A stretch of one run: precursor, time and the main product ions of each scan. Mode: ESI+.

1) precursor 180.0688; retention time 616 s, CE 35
88.0462,100;162.1657,8

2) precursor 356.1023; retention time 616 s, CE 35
208.9993,7;265.9214,8;267.0919,35;268.0693,100;285.8893,13;309.9724,17;311.2029,10;314.8829,43;319.6606,8;338.0341,36

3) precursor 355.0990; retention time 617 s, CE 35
178.1017,31;265.0085,5;267.0314,100;285.0256,16;309.0405,8;310.0344,13;336.7264,7;339.2130,4

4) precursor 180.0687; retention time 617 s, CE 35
88.0973,100;162.1306,12

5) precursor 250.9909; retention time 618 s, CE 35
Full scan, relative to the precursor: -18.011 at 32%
136.1781,10;166.0463,6;180.0794,10;204.9934,20;207.0778,5;208.9841,10;209.9590,6;222.8609,9;233.1312,50;234.9528,100

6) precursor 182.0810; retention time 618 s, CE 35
136.0818,24;164.0124,6;165.0316,100

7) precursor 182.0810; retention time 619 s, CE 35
136.1287,23;164.1073,7;165.0082,100

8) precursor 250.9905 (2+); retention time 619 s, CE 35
174.0808,19;180.1925,12;204.9392,16;207.0812,12;232.2248,12;233.0199,63;234.9517,100;243.1338,14;252.8601,12;269.0140,17

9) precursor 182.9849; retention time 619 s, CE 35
136.0923,14;137.1032,8;142.1024,100;165.0845,60;166.0990,34

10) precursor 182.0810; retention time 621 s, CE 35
136.1012,26;164.1062,6;165.0585,100

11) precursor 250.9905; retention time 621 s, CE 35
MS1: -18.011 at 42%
136.1019,19;174.0427,15;204.9901,23;206.9522,10;210.0120,10;222.8412,22;232.2243,11;232.9373,91;234.9408,100;243.1199,19

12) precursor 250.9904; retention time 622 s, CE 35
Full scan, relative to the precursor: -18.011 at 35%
174.1639,16;180.1180,10;205.1559,12;207.0029,8;209.0909,13;210.0016,11;222.9887,19;233.0647,54;234.8888,100;243.2505,12

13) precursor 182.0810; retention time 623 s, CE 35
136.0906,27;164.1815,9;165.0667,100

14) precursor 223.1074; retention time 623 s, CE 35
207.0094,100;209.0479,8

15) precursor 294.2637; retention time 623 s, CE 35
203.9775,4;248.0627,10;249.2146,100;251.0703,5;252.9525,5;275.9852,12;279.0259,5

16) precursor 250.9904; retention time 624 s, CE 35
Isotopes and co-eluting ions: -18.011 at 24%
136.1107,14;172.7850,5;174.0540,14;180.2051,8;205.0224,11;207.0322,7;209.9767,8;223.0603,8;232.9123,63;234.9360,100

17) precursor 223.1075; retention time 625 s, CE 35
207.0680,100;208.9941,8

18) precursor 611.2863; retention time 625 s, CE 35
195.1566,12;366.1799,10;397.2372,45;398.2761,100;399.2464,14;437.1531,15;448.1617,40;449.2179,92;450.3085,19;578.2234,31

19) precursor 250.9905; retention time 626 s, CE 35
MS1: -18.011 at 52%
136.1467,14;166.0591,5;174.0290,12;180.1589,14;205.0776,20;208.8111,8;209.9975,12;223.1144,22;232.9630,96;234.9028,100

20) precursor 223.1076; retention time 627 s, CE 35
207.0040,100;209.0147,9

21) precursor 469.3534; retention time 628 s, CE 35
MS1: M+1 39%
378.8951,33;408.8728,20;422.4859,55;423.1105,26;424.0760,29;427.9342,42;445.4285,32;450.9361,100;451.8762,19;453.0628,30

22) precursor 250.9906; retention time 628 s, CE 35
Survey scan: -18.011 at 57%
174.1242,16;180.1006,7;204.9579,23;207.1038,11;209.9539,14;222.8995,14;227.9570,10;233.1179,75;234.9248,100;243.2392,14

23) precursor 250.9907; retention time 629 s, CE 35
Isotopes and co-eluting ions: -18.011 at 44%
174.0262,15;180.1196,10;205.1507,15;207.0574,9;209.2576,12;210.0946,10;223.0519,9;232.9478,68;234.8889,100;235.8456,6

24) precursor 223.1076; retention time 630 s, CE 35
152.1024,5;207.0138,100;208.9451,9

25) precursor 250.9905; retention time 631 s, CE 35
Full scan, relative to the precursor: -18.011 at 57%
116.0821,4;136.1216,13;174.0802,16;205.0147,16;209.9784,11;223.1131,12;227.9342,7;232.9252,74;234.9587,100;243.2432,12

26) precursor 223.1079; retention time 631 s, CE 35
207.0338,100;209.0190,8

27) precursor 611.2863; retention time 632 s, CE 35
195.1140,14;366.2671,12;397.2585,46;398.2755,100;399.2405,13;437.2004,13;448.1580,41;449.1743,100;450.2008,15;578.2747,33

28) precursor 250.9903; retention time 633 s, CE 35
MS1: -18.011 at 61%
173.1808,11;174.0658,30;180.1746,12;204.9555,14;206.9792,13;209.9347,15;223.0607,10;232.9150,100;234.8681,90;243.1784,17

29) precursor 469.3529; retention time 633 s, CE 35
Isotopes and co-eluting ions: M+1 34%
307.2465,15;340.1059,12;365.2573,18;423.1485,39;424.3071,12;428.0454,18;433.3714,19;445.8553,17;451.0208,100;454.0264,12

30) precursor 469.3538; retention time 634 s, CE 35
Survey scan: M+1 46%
404.9787,18;422.9734,100;424.0971,25;424.9844,18;425.9339,23;428.0743,36;433.2104,20;446.2444,25;450.9562,94;454.0152,18

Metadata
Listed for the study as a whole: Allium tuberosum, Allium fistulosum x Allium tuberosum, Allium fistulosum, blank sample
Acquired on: LTQ-FT (Thermo Fisher Scientific)
Run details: cultivar: Nissatonegi; organism: Allium fistulosum; tissue: leaf
Dataset: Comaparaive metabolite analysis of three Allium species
